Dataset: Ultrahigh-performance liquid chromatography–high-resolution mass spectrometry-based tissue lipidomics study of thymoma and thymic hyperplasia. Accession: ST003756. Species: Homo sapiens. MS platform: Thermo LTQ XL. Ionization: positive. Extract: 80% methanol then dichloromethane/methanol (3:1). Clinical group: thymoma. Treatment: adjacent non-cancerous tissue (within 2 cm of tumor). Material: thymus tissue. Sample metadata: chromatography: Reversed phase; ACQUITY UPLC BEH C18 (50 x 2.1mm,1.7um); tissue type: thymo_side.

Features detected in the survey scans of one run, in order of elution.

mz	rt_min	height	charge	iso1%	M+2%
874.710	14.41	6.2e3	-	-	-
429.223	14.41	4.5e3	-	-	-
794.792	14.41	4.3e3	-	-	-
128.070	14.41	3.8e3	-	-	-
614.596	14.41	3.8e3	-	-	-
665.654	14.43	2.1e4	1	33	-
682.596	14.43	9.8e3	1	36	-
628.549	14.43	8.7e3	-	-	-
654.564	14.43	6.9e3	-	-	-
808.664	14.43	6.6e3	-	-	-
198.699	14.43	6.5e3	-	-	-
191.085	14.43	4.4e3	-	-	-
824.695	14.43	4.1e3	-	-	-
994.771	14.43	3.4e3	-	-	-
972.783	14.44	1.6e4	-	-	-
918.736	14.44	7.6e3	1	73	-
780.632	14.44	6.8e3	1	48	-
602.583	14.44	4.5e3	-	-	-
904.661	14.44	4.2e3	-	-	-
863.712	14.44	3.4e3	-	-	-
659.626	14.44	3.3e3	-	-	-
196.809	14.46	9.6e3	-	-	-
494.564	14.46	8.4e3	-	-	-
781.672	14.46	7.1e3	-	-	-
504.511	14.46	4.6e3	-	-	-
1006.786	14.46	4.0e3	-	-	-
924.745	14.46	3.0e3	-	-	-
544.455	14.48	1.8e4	1	31	-
632.607	14.48	5.9e3	-	-	-
908.751	14.48	2.8e3	-	-	-
934.730	14.49	1.4e4	1	53	-
967.798	14.49	5.5e3	-	-	-
834.679	14.49	4.1e3	-	-	-
180.101	14.49	3.7e3	-	-	-
905.161	14.49	3.5e3	-	-	-
698.253	14.51	4.4e4	1	44	26
989.781	14.51	1.8e4	-	-	-
780.668	14.51	1.4e4	-	-	-
980.771	14.51	3.7e3	-	-	-
816.666	14.51	3.6e3	-	-	-
1073.801	14.51	3.4e3	-	-	-
495.567	14.51	3.3e3	-	-	-
572.486	14.53	1.3e4	-	-	-
626.569	14.53	5.2e3	-	-	-
652.584	14.53	3.2e3	-	-	-
684.201	14.53	3.1e3	-	-	-
649.631	14.55	6.3e4	-	-	-
962.763	14.55	3.0e4	1	63	-
810.679	14.55	2.8e4	1	39	-
806.684	14.55	1.3e4	1	64	-
752.637	14.55	9.8e3	-	-	-
973.787	14.55	9.1e3	-	-	-
778.653	14.55	8.8e3	-	-	-
658.622	14.55	7.5e3	-	-	-
994.825	14.55	6.8e3	1	64	-
800.612	14.55	4.6e3	-	-	-
842.683	14.55	2.9e3	-	-	-
936.780	14.55	2.8e3	-	-	-
708.612	14.56	4.3e4	1	40	7
680.580	14.56	2.5e4	1	36	-
960.747	14.56	1.5e4	1	67	-
470.418	14.56	5.1e3	-	-	-
123.091	14.56	4.0e3	-	-	-
1031.792	14.56	3.5e3	-	-	-
244.190	14.56	3.4e3	-	-	-
198.693	14.56	3.3e3	-	-	-
882.647	14.56	3.0e3	2	101	-
774.598	14.58	1.8e4	1	46	-
768.669	14.58	8.8e3	-	-	-
990.824	14.58	5.9e3	1	72	-
573.490	14.58	5.6e3	-	-	-
836.693	14.58	4.4e3	-	-	-
997.789	14.58	4.0e3	-	-	-
260.222	14.58	3.4e3	-	-	-
1024.790	14.58	2.8e3	-	-	-
180.080	14.58	2.8e3	-	-	-
734.627	14.60	2.7e4	1	42	13
706.595	14.60	1.8e4	1	46	-
1004.792	14.60	5.6e3	1	58	-
804.669	14.60	4.4e3	-	-	-
806.647	14.60	4.2e3	-	-	-
151.061	14.61	7.4e3	-	-	-
832.699	14.61	6.6e3	-	-	-
638.653	14.61	6.4e3	1	42	-
600.518	14.61	5.7e3	-	-	-
978.830	14.61	5.7e3	-	-	-
1072.797	14.61	5.3e3	-	-	-
999.803	14.61	5.0e3	-	-	-
634.622	14.61	4.5e3	-	-	-
592.600	14.61	4.4e3	-	-	-
784.664	14.63	6.2e4	1	39	9
988.778	14.63	2.9e4	-	-	-
522.595	14.63	2.4e4	1	32	-
1046.783	14.63	1.0e4	1	65	-
779.657	14.63	4.8e3	-	-	-
732.611	14.63	4.4e3	-	-	-
1056.803	14.63	4.2e3	-	-	-
1029.776	14.63	4.0e3	-	-	-
760.643	14.63	3.6e3	-	-	-
822.718	14.63	3.4e3	-	-	-
130.122	14.63	3.2e3	-	-	-
985.750	14.63	3.1e3	-	-	-
173.201	14.63	2.9e3	-	-	-
844.702	14.63	2.9e3	-	-	-
900.726	14.65	1.1e4	1	65	-
718.595	14.65	6.0e3	-	-	-
178.037	14.65	6.0e3	-	-	-
1021.770	14.65	5.7e3	-	-	-
962.797	14.65	5.3e3	-	-	-
1019.755	14.65	4.8e3	-	-	-
952.814	14.65	4.6e3	1	51	-
593.595	14.65	3.9e3	-	-	-
196.154	14.65	3.9e3	-	-	-
771.608	14.65	3.2e3	-	-	-
766.654	14.67	4.8e4	1	34	5
954.773	14.67	4.1e4	1	62	-
1048.798	14.67	1.1e4	1	62	-
740.637	14.67	7.6e3	-	-	-
384.934	14.67	6.8e3	-	-	-
532.543	14.67	6.1e3	-	-	-
769.672	14.67	5.6e3	-	-	-
166.086	14.67	4.3e3	-	-	-
820.664	14.67	4.0e3	-	-	-
896.753	14.67	3.9e3	-	-	-
805.672	14.67	3.4e3	-	-	-
176.106	14.67	2.9e3	-	-	-
1054.787	14.67	2.9e3	-	-	-
487.038	14.67	2.8e3	-	-	-
938.761	14.68	1.1e4	1	56	-
924.783	14.68	7.2e3	1	61	-
830.685	14.68	4.0e3	-	-	-
633.610	14.68	3.5e3	-	-	-
940.780	14.68	3.4e3	-	-	-
854.743	14.68	3.4e3	-	-	-
670.597	14.68	3.0e3	-	-	-
820.700	14.70	4.8e4	1	45	11
792.669	14.70	3.1e4	1	49	-
926.742	14.70	2.7e4	1	62	-
827.697	14.70	2.0e4	1	39	-
950.798	14.70	1.6e4	1	66	-
860.269	14.70	1.2e4	1	67	47
1018.751	14.70	6.4e3	-	-	-
551.629	14.70	5.8e3	-	-	-
609.627	14.70	4.4e3	-	-	-
868.718	14.70	3.6e3	1	63	67
1024.818	14.70	3.0e3	-	-	-
660.638	14.72	2.5e4	1	42	18
922.768	14.72	1.6e4	1	64	-
1020.766	14.72	7.7e3	-	-	-
741.640	14.72	4.5e3	-	-	-
884.732	14.72	4.3e3	-	-	-
824.694	14.72	4.2e3	-	-	-
1024.796	14.72	3.5e3	-	-	-
338.341	14.72	3.4e3	-	-	-
826.710	14.72	3.3e3	-	-	-
979.834	14.72	3.2e3	-	-	-
1012.777	14.73	1.3e4	1	63	-
1038.794	14.73	7.6e3	1	69	-
852.726	14.73	6.9e3	1	51	-
856.700	14.73	4.7e3	-	-	-
917.760	14.73	4.3e3	-	-	-
490.424	14.73	4.0e3	-	-	-
111.055	14.73	3.1e3	-	-	-
894.736	14.75	8.9e3	1	63	-
890.742	14.75	7.2e3	1	57	-
862.709	14.75	6.2e3	-	-	-
673.538	14.75	5.8e3	1	58	-
121.123	14.75	3.5e3	-	-	-
939.785	14.75	3.2e3	-	-	-
871.644	14.77	9.4e3	1	64	-
608.596	14.77	8.2e3	-	-	-
846.619	14.77	7.2e3	1	41	-
724.606	14.77	6.4e3	1	49	-
823.663	14.77	6.3e3	1	63	-
1010.762	14.77	5.9e3	1	45	-
1045.771	14.77	4.3e3	-	-	-
143.081	14.77	2.8e3	-	-	-
878.742	14.79	1.5e4	1	64	-
850.709	14.79	1.2e4	1	59	-
833.707	14.79	1.0e4	1	67	-
970.768	14.79	8.7e3	1	74	-
790.556	14.79	5.2e3	-	-	-
1074.813	14.79	4.8e3	-	-	-
878.698	14.79	4.0e3	-	-	-
753.641	14.79	4.0e3	-	-	-
1002.830	14.79	3.1e3	-	-	-
719.600	14.79	3.1e3	-	-	-
1005.771	14.79	2.9e3	-	-	-
952.756	14.80	1.6e4	1	54	-
620.632	14.80	1.5e4	1	44	-
776.650	14.80	9.2e3	-	-	-
888.725	14.80	6.2e3	1	59	-
1002.756	14.80	4.6e3	-	-	-
566.549	14.80	4.3e3	-	-	-
942.736	14.80	4.3e3	-	-	-
198.694	14.80	4.1e3	-	-	-
610.538	14.80	3.8e3	-	-	-
1032.802	14.80	3.5e3	-	-	-
849.697	14.80	3.3e3	-	-	-
664.455	14.80	3.2e3	-	-	-
